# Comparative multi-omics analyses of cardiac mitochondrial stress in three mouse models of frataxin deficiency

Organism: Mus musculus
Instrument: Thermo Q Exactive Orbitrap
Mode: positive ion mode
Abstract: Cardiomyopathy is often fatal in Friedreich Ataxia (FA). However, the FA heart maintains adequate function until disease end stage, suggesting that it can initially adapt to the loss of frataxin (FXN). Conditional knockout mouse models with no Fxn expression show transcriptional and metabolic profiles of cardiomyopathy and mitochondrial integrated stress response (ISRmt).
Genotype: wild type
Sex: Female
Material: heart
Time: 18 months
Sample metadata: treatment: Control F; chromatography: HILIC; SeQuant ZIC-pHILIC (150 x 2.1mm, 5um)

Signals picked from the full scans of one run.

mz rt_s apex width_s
224.038 384 5.8e4 8
196.984 384 5.1e4 13
343.197 384 4.5e4 20
202.991 384 4.1e4 14
292.972 384 4.0e4 10
186.995 384 3.9e4 38
201.124 384 3.7e4 35
298.021 385 9.0e4 14
271.002 385 6.8e4 16
218.045 385 5.2e4 20
153.102 385 5.0e4 57
159.020 385 4.8e4 13
687.202 385 4.2e4 9
393.034 385 3.8e4 9
137.050 386 1.5e5 16
231.084 386 1.1e5 13
159.043 386 9.4e4 8
192.105 386 8.7e4 14
127.123 386 5.8e4 25
186.054 386 5.2e4 22
101.060 386 3.9e4 23
159.021 386 3.7e4 13
140.107 386 3.6e4 35
102.066 387 4.7e5 18
195.099 387 2.0e5 14
176.139 387 8.2e4 33
180.102 387 8.0e4 35
200.045 387 7.2e4 15
200.176 387 7.1e4 11
121.072 387 6.6e4 10
112.087 387 5.9e4 42
190.123 387 5.2e4 29
222.149 387 4.7e4 27
139.098 389 2.0e5 14
121.040 389 1.6e5 9
181.039 389 1.2e5 19
122.547 389 1.0e5 9
191.081 389 8.1e4 17
149.540 389 5.9e4 8
122.554 389 4.6e4 9
157.109 389 4.3e4 24
178.086 390 3.2e5 15
219.040 390 3.1e5 19
111.537 390 1.0e5 11
205.040 390 6.8e4 20
132.050 390 6.1e4 11
260.067 391 2.0e5 18
126.022 391 1.7e5 6
238.019 391 5.8e4 23
205.060 391 5.3e4 19
247.064 391 3.8e4 13
227.081 391 3.7e4 14
182.081 393 3.5e5 19
184.057 393 3.2e5 23
203.062 393 3.1e5 22
244.035 393 1.9e5 22
236.022 393 1.6e5 22
244.089 393 1.5e5 22
159.008 393 9.8e4 22
98.071 393 6.1e4 14
279.159 393 5.8e4 72
164.067 393 5.7e4 32
225.083 394 2.3e5 23
265.139 394 1.9e5 20
210.149 394 1.8e5 34
217.016 394 9.2e4 25
164.107 394 5.9e4 22
263.041 394 4.4e4 17
206.048 394 3.6e4 8
144.096 395 1.1e5 6
203.009 395 7.0e4 20
406.164 395 6.6e4 15
241.011 395 5.7e4 23
239.050 395 4.1e4 11
228.098 396 1.4e5 16
250.080 396 1.0e5 18
198.209 396 6.3e4 19
260.055 396 4.8e4 20
168.077 396 4.4e4 29
133.076 396 4.2e4 13
120.102 398 1.8e5 16
148.060 398 1.3e5 15
165.102 398 3.6e4 30
263.031 398 3.5e4 18
297.007 399 4.7e4 19
238.165 399 3.5e4 39
123.092 399 3.5e4 23
112.051 400 3.7e5 18
262.982 400 9.4e4 26
83.063 400 4.5e4 10
287.121 401 1.3e5 9
244.111 401 5.8e4 10
189.123 401 5.3e4 18
194.085 401 4.8e4 18
286.151 401 4.6e4 8
274.140 401 4.6e4 9
182.058 401 4.4e4 14
206.040 401 3.9e4 6
304.008 401 3.8e4 18
247.004 401 3.8e4 11
126.091 401 3.7e4 33
166.078 403 1.4e5 10
166.092 403 1.1e5 11
185.165 403 1.0e5 100
146.019 403 8.8e4 19
330.037 403 7.2e4 15
284.147 403 4.9e4 10
141.066 404 2.0e5 15
293.054 404 6.2e4 11
320.207 404 4.2e4 15
220.118 404 4.1e4 35
256.097 405 1.5e5 9
190.086 405 1.3e5 15
155.082 405 1.1e5 48
131.049 405 8.7e4 11
223.052 405 6.4e4 16
311.085 405 6.3e4 15
127.050 405 6.2e4 81
132.077 405 5.9e4 11
120.076 405 5.7e4 9
103.087 405 5.7e4 39
120.085 405 5.2e4 11
150.078 405 4.9e4 20
174.113 405 4.8e4 33
159.169 405 4.2e4 34
115.050 405 4.0e4 34
184.046 405 3.8e4 10
172.116 405 3.8e4 15
108.068 405 3.6e4 14
304.223 406 4.6e5 14
178.123 406 4.1e5 46
185.092 406 2.0e5 12
255.091 406 1.3e5 10
103.054 406 1.2e5 14
134.129 406 1.1e5 10
192.102 406 1.0e5 15
175.119 406 1.0e5 13
152.141 406 8.8e4 9
167.084 406 8.3e4 9
328.223 406 8.2e4 14
534.191 406 6.9e4 9
316.223 406 6.4e4 10
295.150 406 5.5e4 6
578.155 406 4.6e4 9
179.995 406 4.5e4 21
308.279 406 4.4e4 38
145.134 406 4.1e4 81
75.100 406 4.1e4 45
186.034 406 4.0e4 16
170.081 406 3.8e4 15
148.076 406 3.8e4 28
312.192 406 3.6e4 20
118.065 408 4.2e5 14
207.113 408 4.0e5 14
144.081 408 4.0e5 11
264.054 408 2.5e5 14
98.058 408 2.1e5 10
391.094 408 2.0e5 10
164.092 408 1.6e5 13
327.063 408 1.6e5 14
369.112 408 1.4e5 11
410.139 408 1.4e5 10
193.155 408 7.2e4 9
164.071 408 6.9e4 35
203.223 408 6.6e4 28
109.076 408 6.3e4 44
146.980 408 5.5e4 37
176.107 408 5.1e4 14
172.133 408 4.7e4 34
182.025 408 4.7e4 29
476.071 408 4.5e4 8
198.168 408 4.4e4 13
177.066 408 4.3e4 45
157.097 408 4.1e4 7
473.096 408 3.7e4 10
210.050 409 4.3e5 13
166.079 409 2.0e5 14
305.081 409 2.0e5 15
286.086 409 1.8e5 13
286.036 409 1.5e5 13
289.103 409 1.5e5 13
116.107 409 1.5e5 17
368.039 409 9.8e4 11
151.138 409 9.2e4 8
226.048 409 8.7e4 29
245.060 409 6.3e4 11
432.120 409 5.5e4 9
107.049 409 4.8e4 10
192.138 409 3.9e4 23
169.061 409 3.5e4 20
216.143 410 1.1e5 15
197.136 410 8.7e4 9
139.086 410 7.5e4 89
148.982 410 6.8e4 11
242.053 410 6.6e4 19
206.028 410 6.0e4 14
102.034 410 5.2e4 12
227.139 410 4.6e4 7
118.123 411 4.2e5 19
147.113 411 8.2e4 55
305.226 411 7.9e4 10
207.078 413 9.1e4 23
213.098 413 8.0e4 81
293.196 413 6.6e4 43
102.091 416 2.6e5 9
204.832 416 1.6e5 11
334.054 416 1.3e5 12
184.003 416 6.5e4 34
343.117 418 5.1e5 16
204.144 418 3.8e5 16
100.112 418 2.5e5 9
174.132 418 4.3e4 9
167.031 419 3.5e5 17
632.336 419 3.2e5 9
429.220 419 3.2e5 10
242.079 419 3.1e5 17
128.953 419 1.1e5 7
835.451 420 2.1e5 5
302.091 420 2.0e5 12
176.066 420 1.8e5 11
364.151 420 1.7e5 9
610.353 420 1.3e5 7
444.270 420 1.1e5 9
106.086 420 1.0e5 7
158.012 420 4.5e4 22
271.096 421 3.7e5 12
184.064 421 2.8e5 14
205.135 421 2.5e5 15
225.030 421 1.9e5 39
277.100 421 1.4e5 7
361.164 421 1.2e5 4
196.004 421 1.1e5 23
418.223 421 1.1e5 9
208.057 421 1.1e5 10
293.078 423 2.9e5 14
255.119 423 2.4e5 11
342.170 423 2.1e5 10
384.093 423 1.1e5 11
162.112 423 9.4e4 16
182.048 424 4.7e5 15
389.345 424 1.4e5 46
133.099 424 1.2e5 7
191.164 424 1.1e5 23
118.081 425 1.8e5 6
136.022 425 1.4e5 7
184.073 425 8.3e4 68
118.081 426 2.9e5 4
313.052 426 2.2e5 25
229.227 426 9.9e4 11
376.048 426 7.8e4 6
687.201 426 4.0e4 21
193.155 427 2.1e5 16
118.123 427 1.1e5 9
186.185 427 1.1e5 36
179.127 427 7.8e4 12
134.027 427 3.7e4 7
294.206 429 7.8e4 18
118.092 430 2.5e5 12
303.191 430 2.5e5 9
137.040 430 1.7e5 7
250.212 430 1.2e5 5
120.066 430 1.0e5 100
427.077 430 9.7e4 18
181.095 430 6.7e4 11
180.979 430 6.5e4 40
100.039 430 5.1e4 17
235.165 431 4.6e5 9
133.134 431 3.9e5 12
152.107 431 2.3e5 21
794.226 431 1.5e5 12
209.092 431 1.0e5 11
314.145 431 9.8e4 16
160.062 431 8.2e4 14
204.087 431 7.1e4 6
364.245 431 6.8e4 10
208.154 431 5.3e4 10
408.149 432 4.2e5 11
156.042 432 3.3e5 12
270.085 432 1.9e5 13
216.143 432 1.1e5 18
420.332 432 8.1e4 41
745.255 432 8.0e4 6
166.098 432 7.5e4 106
800.240 432 7.0e4 9
143.118 432 6.7e4 99
619.159 432 5.0e4 12
333.100 434 2.1e5 18
346.233 434 1.8e5 13
635.137 434 1.7e5 15
283.114 434 9.3e4 12
581.132 434 8.0e4 15
359.179 434 6.6e4 6
177.136 434 6.2e4 11
657.117 434 5.0e4 12
122.060 434 4.6e4 12
123.092 434 4.5e4 12
311.127 435 5.0e5 12
202.107 435 3.9e5 14
136.076 435 2.8e5 25
526.146 435 2.6e5 15
575.125 435 2.4e5 13
181.064 435 2.3e5 11
477.175 435 1.4e5 10
159.027 435 1.1e5 16
80.049 435 8.2e4 56
293.116 435 6.5e4 11
499.157 435 6.4e4 11
221.092 435 6.4e4 7
154.072 435 6.4e4 9
147.076 435 6.3e4 11
158.190 435 6.0e4 20
778.247 435 5.7e4 9
252.188 435 5.1e4 30
178.072 436 5.0e5 15
299.091 436 3.1e5 17
365.228 436 2.2e5 10
510.182 436 2.0e5 9
138.055 436 2.0e5 10
333.109 436 1.4e5 12
392.104 436 1.1e5 21
108.081 436 9.9e4 97
194.102 436 8.5e4 13
461.211 436 6.1e4 9
762.217 436 5.1e4 40
328.145 436 4.9e4 10
115.050 436 4.5e4 15
408.082 437 4.4e5 22
390.162 437 2.0e5 16
184.097 437 1.6e5 15
449.059 437 1.4e5 23
340.068 437 1.0e5 12
532.162 437 9.3e4 15
215.158 437 5.6e4 86
221.116 437 5.4e4 10
556.142 437 5.1e4 9
264.081 439 1.1e5 20
367.056 439 1.1e5 21
235.128 439 7.7e4 9
132.097 439 6.8e4 17
163.050 439 6.2e4 91
268.211 439 5.5e4 10
207.081 439 5.2e4 9
248.048 439 4.6e4 10
177.088 439 4.1e4 16
137.052 440 1.5e5 14
248.128 440 1.1e5 14
203.103 440 7.1e4 16
111.092 440 5.5e4 100
211.057 440 5.2e4 9
128.082 440 5.2e4 85
279.100 440 5.2e4 9
249.147 441 4.0e5 15
189.076 441 1.1e5 12
132.107 441 1.0e5 10
400.183 441 7.6e4 9
169.097 441 6.8e4 95
346.117 441 6.3e4 11
389.159 441 5.3e4 11
134.106 441 4.3e4 12
225.196 441 4.1e4 28
327.141 442 2.5e5 20
85.028 442 1.9e5 11
271.097 442 1.5e5 11
255.118 442 1.1e5 11
166.107 442 1.1e5 15
190.155 442 9.5e4 14
195.088 442 6.2e4 86
376.047 442 5.4e4 10
238.165 442 4.1e4 72
174.124 443 8.4e4 11
241.228 443 5.9e4 86
263.031 443 5.9e4 21
94.053 443 5.3e4 39
286.105 443 4.7e4 10
520.133 443 4.7e4 6
411.057 443 4.6e4 7
145.134 443 4.4e4 88
148.076 443 3.8e4 12
248.167 445 2.5e5 12
155.054 445 1.6e5 14
251.136 445 1.6e5 52
179.103 445 1.5e5 16
132.097 445 8.4e4 11
181.015 445 7.0e4 47
266.123 445 5.4e4 18
177.066 445 5.0e4 80
248.253 445 4.8e4 10
161.092 446 1.5e5 16
293.079 446 1.5e5 11
430.157 446 8.0e4 13
334.054 446 7.3e4 9
277.100 446 7.2e4 8
191.128 446 6.7e4 75
200.034 446 4.6e4 31
342.170 446 3.9e4 6
115.063 446 3.9e4 34
240.232 446 3.8e4 11
176.066 447 7.0e4 12
224.088 447 6.2e4 34
185.092 447 5.1e4 66
